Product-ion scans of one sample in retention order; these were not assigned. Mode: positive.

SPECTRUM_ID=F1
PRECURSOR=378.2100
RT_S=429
m/z	Relative
99.0624	21
101.0085	139
102.0520	118
115.0696	117
173.1461	36
174.1122	34
175.1378	32
191.0761	45
192.1147	94
193.1730	75
209.1359	340
210.1104	546
211.0858	477
248.1887	33
266.2218	45
292.2640	26
294.1910	102
295.2253	27
301.1624	275
318.2135	34
320.2462	26
332.3181	38
336.2766	25
342.0713	43
343.1699	115
346.2869	41
360.3766	375
361.2171	999

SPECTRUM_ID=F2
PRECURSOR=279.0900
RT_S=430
m/z	Relative
109.0514	32
123.1497	36
149.1092	134
151.1407	32
163.1600	28
165.1206	40
167.1284	29
177.2169	40
179.1764	28
193.1815	41
201.2301	36
203.1190	43
204.1773	31
205.0674	307
209.1590	29
219.2120	92
221.2304	126
222.2011	31
233.1394	72
235.2175	42
237.2203	33
243.2505	175
247.2083	62
251.2512	56
260.2021	54
261.1866	999
262.1225	34
279.0874	615

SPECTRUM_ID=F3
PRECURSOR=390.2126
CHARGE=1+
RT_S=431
m/z	Relative
105.0684	21
106.1119	20
334.2159	36
372.3093	160
373.1946	999
374.1537	22

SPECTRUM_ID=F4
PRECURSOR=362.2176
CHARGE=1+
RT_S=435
m/z	Relative
97.1052	76
99.0889	92
101.0558	33
111.0198	44
112.9946	103
123.0122	58
141.0905	33
153.1219	34
157.1466	80
169.1165	58
215.1751	36
227.1098	35
260.1025	42
271.2182	31
278.1676	36
279.0141	67
288.1630	49
292.2662	52
299.1304	50
311.3705	33
316.2724	33
318.2489	32
326.1006	45
327.2292	86
330.1710	76
343.1905	44
344.2717	422
345.1909	999

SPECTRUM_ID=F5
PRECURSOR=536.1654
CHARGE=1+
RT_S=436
m/z	Relative
115.0753	31
147.0653	30
149.0445	504
167.0551	156
195.0983	50
221.0836	112
223.0629	90
225.0423	32
239.0944	64
277.1765	40
281.0506	583
299.0612	999
309.2026	106
310.2059	31
326.9650	45
341.0169	89
344.9755	194
355.0691	24
359.0280	165
415.0357	469
503.1061	32

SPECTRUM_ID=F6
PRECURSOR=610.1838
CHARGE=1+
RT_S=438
m/z	Relative
149.0445	150
167.0551	49
221.0836	245
225.0424	23
239.0942	156
266.9983	38
281.0505	114
285.0091	272
299.0611	213
344.9754	43
355.0690	999
400.9838	106
415.0356	97
418.9945	73
489.0550	21

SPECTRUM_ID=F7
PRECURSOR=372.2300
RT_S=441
m/z	Relative
260.2215	25
270.2478	23
271.1722	23
288.1606	999
289.1558	105
295.2306	25
298.2741	23
312.2704	49
326.2156	47
327.2273	156
337.2848	67
340.1730	98
354.2700	397
355.2025	783
356.1424	64

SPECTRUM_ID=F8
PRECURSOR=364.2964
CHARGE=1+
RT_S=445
m/z	Relative
88.0866	999
224.2558	39
247.2440	29
248.1883	37
277.2665	56
280.2263	81
304.2587	29
305.2825	26
306.2611	43
308.2310	48
318.1895	34
319.2931	50
328.2289	27
329.1996	33
332.2119	49
336.2762	35
346.2535	300
347.2163	146

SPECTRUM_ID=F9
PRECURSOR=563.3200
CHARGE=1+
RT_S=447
m/z	Relative
297.2704	114
391.3486	113
401.0713	109
404.3151	71
411.3032	75
433.3764	78
435.3925	93
443.2716	77
446.2543	75
451.4137	149
469.3815	266
473.4477	166
487.3430	427
489.3121	142
491.3085	83
499.5049	75
503.3571	232
504.3841	126
505.4114	597
519.4268	73
526.8361	73
527.4813	98
528.4818	197
531.3274	473
544.4730	107
545.3995	999
546.2858	317
554.6568	192

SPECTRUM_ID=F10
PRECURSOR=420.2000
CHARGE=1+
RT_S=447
m/z	Relative
101.0595	278
111.0439	337
112.0471	92
119.0488	79
123.1164	153
129.0543	280
130.0573	87
131.0585	54
147.0651	54
163.0748	204
183.1009	114
184.1042	79
201.1117	339
202.1149	255
203.1167	264
220.1325	478
290.1877	61
291.1689	100
292.2013	999
318.1809	282
336.1907	148
346.2482	295
373.2339	86
374.2426	851
375.2484	53
387.2521	56
388.2590	118
402.2359	87

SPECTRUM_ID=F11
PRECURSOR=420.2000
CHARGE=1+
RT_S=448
m/z	Relative
220.0723	27
292.1971	96
318.2647	28
336.2391	21
374.3316	40
375.2937	33
382.2732	36
385.3144	22
388.3904	27
401.7029	23
402.3684	137
403.2456	999

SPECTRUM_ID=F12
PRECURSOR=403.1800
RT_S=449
m/z	Relative
201.0590	138
202.0638	117
203.0990	145
216.1838	46
226.2572	70
255.1449	64
267.1476	69
270.2650	149
271.1617	47
283.1657	124
299.1909	46
311.1710	50
313.2543	64
316.2682	55
317.2211	49
329.2041	174
330.2124	185
331.2020	393
333.3259	47
343.1868	136
345.3612	118
347.1769	110
367.3320	93
368.2590	51
371.2938	165
384.2693	156
385.2764	999
386.1805	561

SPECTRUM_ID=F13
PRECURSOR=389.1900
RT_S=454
m/z	Relative
105.0408	919
106.0471	536
119.0117	63
120.0156	54
127.0278	165
128.0466	77
129.0752	52
145.0348	46
233.1368	51
234.1390	82
235.0979	53
246.2085	46
263.2884	66
264.1192	177
265.1220	252
266.1212	123
267.1393	118
271.2269	73
281.0983	158
282.1413	363
283.1232	574
329.2327	44
333.2491	999
352.9977	54
357.2892	72
370.3638	71
371.3319	304
372.3348	56

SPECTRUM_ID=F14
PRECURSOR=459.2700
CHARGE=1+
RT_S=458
m/z	Relative
173.1279	108
201.1442	121
233.2465	261
241.2276	172
250.0824	351
255.1776	139
269.2264	112
277.2346	126
309.2239	99
310.1818	99
313.2210	140
321.2906	363
327.2892	165
356.3841	213
360.2890	131
373.2359	99
383.3117	99
385.2645	102
387.2289	363
399.3167	130
401.3256	271
403.3318	677
413.3646	143
423.3079	172
427.3204	813
440.5084	275
441.3492	999
442.2960	439

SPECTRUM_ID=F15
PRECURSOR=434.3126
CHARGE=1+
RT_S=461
m/z	Relative
266.2226	21
268.2199	22
283.1728	29
292.2207	255
321.1528	20
322.0923	23
323.9770	22
332.3690	25
350.3382	67
370.9971	44
373.8365	23
376.2990	999
377.3330	31
388.3034	121
389.2477	521
390.2441	27
392.3053	461
399.3116	36
402.2699	82
403.2564	27
406.3931	58
415.3600	35
416.3047	230
417.3778	251

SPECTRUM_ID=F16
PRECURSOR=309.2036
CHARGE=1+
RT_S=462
m/z	Relative
123.0856	45
163.1880	29
183.0767	35
187.1476	27
195.0872	36
209.1176	46
221.1453	32
224.9868	33
233.1678	110
235.1803	46
237.2853	66
239.1928	142
245.2171	63
247.2937	28
249.1491	78
251.1724	136
252.2128	35
253.1920	40
255.2464	28
263.2512	63
265.2402	33
267.2156	100
273.2698	134
277.1409	795
278.0396	31
281.3062	27
291.1761	999
292.2387	75

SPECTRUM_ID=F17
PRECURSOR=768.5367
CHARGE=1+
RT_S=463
m/z	Relative
211.2643	157
393.2825	248
443.1652	186
522.3650	255
556.1688	178
609.1100	181
610.4724	172
615.3987	287
627.8007	334
637.4929	267
650.3250	190
668.4819	241
681.5184	154
689.1556	159
695.8439	153
704.2605	205
705.2654	206
708.3878	259
709.8330	202
715.4138	171
719.3483	269
725.8540	155
733.6228	999
736.5437	343
737.3530	270
750.5452	991
751.5057	953
759.8618	310

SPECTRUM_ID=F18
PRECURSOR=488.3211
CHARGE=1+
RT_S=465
m/z	Relative
113.0829	84
292.2150	75
327.2509	506
341.3288	79
362.2746	71
368.2654	72
376.3739	112
386.3744	136
387.2948	96
388.3254	106
401.2284	545
402.3393	149
413.3116	88
414.2489	80
415.2914	77
428.0663	401
429.2346	82
430.2779	233
439.3510	157
442.4011	78
443.4276	101
444.2199	70
452.3667	105
453.2831	295
456.2488	259
470.2837	999
471.3119	999
479.3931	129

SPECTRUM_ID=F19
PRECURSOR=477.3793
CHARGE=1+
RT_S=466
m/z	Relative
102.0775	999
376.2554	243
377.2347	49
417.0871	21
459.2962	91
460.2101	111

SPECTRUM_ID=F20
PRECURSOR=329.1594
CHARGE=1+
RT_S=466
m/z	Relative
98.9840	999
101.0594	49
102.1262	28
107.0489	63
108.0522	26
111.0436	84
121.0278	32
123.0411	23
129.0544	26
135.0799	20
149.0593	321
161.0938	21
163.1225	167
174.9919	62
183.0619	21
183.1006	23
228.1374	51
245.0891	31
246.0904	33
246.1467	21
255.1199	124
255.1521	22
299.1362	44
329.1640	219

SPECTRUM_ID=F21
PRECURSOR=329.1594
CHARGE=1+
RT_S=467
m/z	Relative
129.1082	59
149.1429	23
175.0048	47
179.0729	44
180.0099	30
183.1247	51
197.1126	32
201.0841	999
211.1544	41
239.1753	32
241.1563	32
250.9942	254
252.9952	585
255.1620	106
257.1585	98
269.2932	50
271.2596	51
273.2458	28
283.2749	48
285.2608	45
287.1535	36
293.2266	43
297.1579	88
299.2666	38
301.2374	24
310.3533	25
311.2070	453
312.2466	63

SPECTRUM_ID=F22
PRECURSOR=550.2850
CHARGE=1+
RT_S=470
m/z	Relative
287.1454	853
287.9600	23
415.2789	44
473.2837	999
532.5327	41
533.3229	294

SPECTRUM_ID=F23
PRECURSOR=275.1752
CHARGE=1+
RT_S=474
m/z	Relative
137.1610	28
149.1347	73
189.1545	29
191.1364	38
200.1600	30
201.1594	29
205.1657	43
215.1193	113
217.1976	116
218.1830	67
219.1581	999
231.2163	27
239.2702	24
243.2044	57
247.2001	158
257.2208	460
258.2553	50

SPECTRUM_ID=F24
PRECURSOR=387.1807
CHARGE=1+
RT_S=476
m/z	Relative
97.0488	41
105.0290	999
108.9609	20
119.0042	70
126.9596	198
136.9982	42
144.9677	57
187.0628	362
201.0699	75
203.0661	30
233.0421	84
241.1145	237
245.0437	60
263.0367	263
265.0945	170
281.0474	754
369.1797	84

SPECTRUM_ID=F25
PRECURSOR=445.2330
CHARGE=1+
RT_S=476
m/z	Relative
237.2546	26
341.1822	39
377.4590	42
387.3985	51
401.4022	31
409.6647	23
412.3333	24
413.2940	104
427.1976	153
429.0941	999
430.0076	29

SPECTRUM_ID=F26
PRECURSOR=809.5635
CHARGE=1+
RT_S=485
m/z	Relative
409.0148	292
413.1725	431
416.3301	521
429.4211	343
434.3422	895
501.5858	264
541.3411	440
561.9075	266
577.9603	263
599.4454	300
624.7463	557
677.6700	307
678.5533	322
679.5636	490
681.5902	392
692.3583	262
749.4490	382
751.5530	441
752.5354	279
763.5714	502
773.6768	442
774.5300	678
777.6337	710
779.5437	285
788.0372	376
790.9633	487
791.6368	999
792.6483	897

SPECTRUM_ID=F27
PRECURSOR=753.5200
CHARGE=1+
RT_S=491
m/z	Relative
119.8375	43
179.0254	50
185.8845	52
240.8787	54
272.1830	46
288.8084	47
288.8375	59
349.2004	49
376.2583	550
377.2610	999
378.2642	614
479.1110	41

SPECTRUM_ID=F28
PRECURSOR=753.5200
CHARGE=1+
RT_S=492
m/z	Relative
376.3016	560
377.2809	999
378.2841	575

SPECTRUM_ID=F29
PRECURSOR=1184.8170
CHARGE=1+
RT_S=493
m/z	Relative
300.8121	96
305.0716	33
391.4348	25
421.3392	25
527.6075	58
580.7148	40
605.6600	27
622.5448	40
639.4358	44
705.7156	119
770.2852	29
816.4025	68
838.6353	76
853.8474	54
888.4806	41
924.3091	46
929.9961	42
937.9874	41
1093.7150	93
1097.9834	87
1110.3474	50
1130.9283	53
1143.9052	60
1147.5764	25
1153.3381	60
1163.3756	26
1166.9412	147
1167.9513	999

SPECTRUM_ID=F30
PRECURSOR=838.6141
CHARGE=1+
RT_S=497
m/z	Relative
389.2768	28
408.0287	39
545.3561	27
554.6060	34
629.6071	24
652.6836	28
653.6803	999
665.4730	35
688.1293	35
701.4587	26
707.3821	29
725.4777	28
735.4698	25
738.7648	28
751.6742	31
757.7330	127
764.4801	25
778.5388	51
779.6445	51
782.3549	23
794.3311	71
803.4412	51
806.5172	102
807.3816	59
817.5726	31
820.5935	190
821.6302	122
829.5779	24

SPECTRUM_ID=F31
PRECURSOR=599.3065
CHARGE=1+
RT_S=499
m/z	Relative
99.1254	30
106.8866	41
111.0434	65
112.0615	349
123.0407	59
171.1373	999
172.1408	516
178.8363	32
181.0834	63
195.0992	53
216.1217	56
224.1860	353
337.2012	33
395.0703	40
508.8433	30

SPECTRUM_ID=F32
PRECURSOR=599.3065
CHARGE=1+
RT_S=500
m/z	Relative
171.1444	94
172.1910	28
224.1962	219
239.2109	25
353.2012	30
369.3810	21
376.4171	24
381.3259	22
411.3841	54
439.0068	22
479.4561	20
481.2763	24
499.5697	24
525.4880	28
535.6700	22
539.3934	93
540.3332	20
541.5286	95
555.2396	49
563.6407	53
567.3182	87
569.3302	34
581.4258	441
582.4499	999
583.2124	35
590.9147	24

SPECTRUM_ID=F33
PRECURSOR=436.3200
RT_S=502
m/z	Relative
98.9847	24
99.0598	25
106.9199	25
135.0807	27
188.9701	25
227.0824	278
242.0434	28
376.2569	253
377.2617	999
378.2580	48
383.6618	26
393.2842	29
429.2479	25

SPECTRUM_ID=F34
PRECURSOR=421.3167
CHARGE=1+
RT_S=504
m/z	Relative
376.2588	105
377.2614	999

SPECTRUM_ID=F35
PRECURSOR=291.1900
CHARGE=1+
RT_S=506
m/z	Relative
149.0178	168
163.2063	117
169.0937	122
177.1406	46
179.1203	65
191.2190	60
203.1757	48
205.2360	58
207.2124	57
209.1487	882
215.1786	80
217.1187	82
218.0877	88
219.1575	40
231.2667	84
233.1982	103
235.2049	62
245.1887	105
249.1765	71
255.2231	130
259.2695	39
262.2325	56
263.2605	132
272.3360	45
273.1791	999
274.1986	587
275.1925	85
291.1889	135

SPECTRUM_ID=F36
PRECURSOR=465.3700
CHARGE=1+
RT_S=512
m/z	Relative
156.1914	29
239.1412	35
289.2779	32
321.2778	28
329.1766	31
333.3003	72
335.1003	71
335.8526	61
337.3365	35
345.1862	27
347.9364	29
352.3892	79
353.3996	43
369.4119	28
376.3229	527
377.3023	653
378.2833	999
405.3521	111
406.2315	38
407.2263	73
414.9205	32
419.2170	52
421.2703	27
429.2807	31
433.3015	77
446.4639	74
447.3008	659
448.4117	96

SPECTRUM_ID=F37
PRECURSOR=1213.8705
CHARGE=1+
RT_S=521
m/z	Relative
291.7208	223
384.8946	185
573.4632	267
589.7570	169
851.1067	124
935.5920	478
946.0580	124
950.2731	214
985.9344	205
1001.8184	525
1026.0475	377
1084.4199	142
1089.9003	141
1091.3164	286
1093.7634	197
1115.4725	383
1127.0322	201
1129.1008	652
1141.6798	312
1150.5619	219
1168.6921	265
1178.0520	833
1182.2985	999
1187.4697	140
1195.7184	486
1196.3773	306
1196.9966	562
1209.8558	983

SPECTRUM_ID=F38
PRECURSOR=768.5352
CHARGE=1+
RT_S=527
m/z	Relative
281.0222	55
306.7514	87
383.3882	82
393.3217	440
420.6597	90
486.3925	32
514.4968	160
589.2040	84
599.7182	35
622.1396	141
651.9283	164
668.3762	237
670.5509	201
694.5774	39
738.5323	71
741.5023	204
750.8236	999
751.5558	585
760.1295	116

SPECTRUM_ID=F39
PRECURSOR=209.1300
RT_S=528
m/z	Relative
57.0657	311
108.0992	31
109.1048	22
113.1358	33
121.0904	45
123.1323	26
125.0575	228
126.0170	782
135.1465	123
139.1062	29
147.1642	29
149.0453	226
151.0992	45
152.9377	40
163.1578	134
165.1085	39
167.1311	122
173.1588	37
181.1511	152
190.1864	28
191.1224	999
192.1585	66
193.0214	32
209.1294	137

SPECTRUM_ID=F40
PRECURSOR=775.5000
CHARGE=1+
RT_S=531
m/z	Relative
398.2401	565
399.2436	999
400.2464	589

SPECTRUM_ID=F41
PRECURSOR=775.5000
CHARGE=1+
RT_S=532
m/z	Relative
398.2784	585
399.2753	999
400.2719	664

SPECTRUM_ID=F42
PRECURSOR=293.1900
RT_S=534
m/z	Relative
209.0934	999
210.0625	290
219.1682	43
274.2291	29
275.2441	406
276.2023	35

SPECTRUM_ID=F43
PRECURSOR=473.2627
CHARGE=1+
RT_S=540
m/z	Relative
102.0823	158
184.0445	89
253.1968	87
287.2338	96
299.2885	79
303.2243	89
341.2236	88
343.2059	83
352.9334	92
373.3110	76
383.4050	92
397.0798	87
399.2820	80
409.3808	137
413.3447	417
414.3875	94
415.3097	765
417.3415	199
425.4246	397
428.4510	88
437.1755	248
440.5280	103
441.2874	496
454.4104	219
455.2990	999
456.3023	603
464.2852	100
464.9008	91

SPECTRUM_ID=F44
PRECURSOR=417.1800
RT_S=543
m/z	Relative
119.0734	112
120.0689	65
173.0987	98
191.0603	73
216.0831	31
232.0895	162
234.1912	22
250.0921	999
295.1369	21
296.1519	34
382.1640	128
399.2820	38
400.1885	440

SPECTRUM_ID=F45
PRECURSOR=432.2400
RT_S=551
m/z	Relative
208.9615	21
211.0141	35
267.1223	37
318.9955	31
320.0758	36
320.9099	176
321.9642	42
323.0332	166
343.1302	26
344.1183	23
369.2777	44
374.3426	79
387.1906	427
397.3062	24
400.2431	24
414.2489	183
415.2660	999

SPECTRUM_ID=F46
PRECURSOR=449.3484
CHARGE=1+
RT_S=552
m/z	Relative
225.1818	55
376.3232	999
377.2444	25
389.3308	31
391.3127	51
393.2650	21
404.3918	23
417.2260	39
431.4049	133
432.3264	38

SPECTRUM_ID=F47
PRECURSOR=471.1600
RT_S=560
m/z	Relative
149.0404	31
193.0392	136
199.0752	58
261.1275	32
331.2386	21
371.2580	91
385.1221	999
386.0476	28
403.1421	75
427.3013	22
435.2615	32
453.4250	45

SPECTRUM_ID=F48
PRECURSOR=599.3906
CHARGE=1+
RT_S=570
m/z	Relative
101.0597	18
102.0913	454
115.0753	31
123.1167	72
128.1069	28
159.0647	10
166.1588	16
184.1693	52
202.1066	29
216.1226	343
242.1381	13
298.2010	152
301.1643	9
302.1956	76
311.1254	11
385.2692	191
416.2271	84
467.3477	38
538.3358	12
599.3896	999

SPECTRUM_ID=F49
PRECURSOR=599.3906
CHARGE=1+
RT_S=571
m/z	Relative
159.1397	36
166.1171	35
184.1514	69
202.0762	24
216.0447	576
242.1467	30
298.1759	999
301.2147	41
302.1692	357
311.2212	29
315.2225	50
316.1514	72
321.1126	37
322.1273	45
345.2263	24
385.2678	860
406.1755	20
416.2180	495
424.3267	53
467.3838	928
521.2584	36
522.3718	129
538.5129	65
539.3676	33
563.4728	22
567.3091	36
581.3268	127
582.3952	159

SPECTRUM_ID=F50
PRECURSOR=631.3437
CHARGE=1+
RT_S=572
m/z	Relative
216.1078	77
255.2498	71
311.2306	78
365.4036	84
416.3941	72
417.2220	154
425.3786	76
491.9054	143
492.5641	321
501.2599	166
518.4818	69
519.4735	999
537.5244	81
543.4220	116
555.3954	110
571.3986	193
573.3647	266
584.4966	81
587.3163	119
595.5584	207
599.2806	429
603.5508	164
609.0511	125
612.8727	102
613.5231	619
614.4402	340
622.4138	131
623.0341	178

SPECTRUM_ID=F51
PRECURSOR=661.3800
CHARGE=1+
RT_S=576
m/z	Relative
103.0386	113
106.8842	35
108.9647	29
111.0433	41
113.0434	28
133.0855	329
160.0951	31
171.1375	258
172.1413	143
177.1113	65
180.9686	31
196.9226	30
199.1684	999
200.1715	83
271.1144	33
287.1457	35
293.7563	31
380.6961	35
485.2835	31
507.9928	38
624.9302	30
637.3928	31

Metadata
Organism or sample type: Homo sapiens
Instrument: LTQ Orbitrap Velos
Run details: method: lipidomics LC-MS/MS, HSST3 column, positive mode; material: primary lung fibroblasts; time: 12 h; treatment: icMERS-CoV infection
Project: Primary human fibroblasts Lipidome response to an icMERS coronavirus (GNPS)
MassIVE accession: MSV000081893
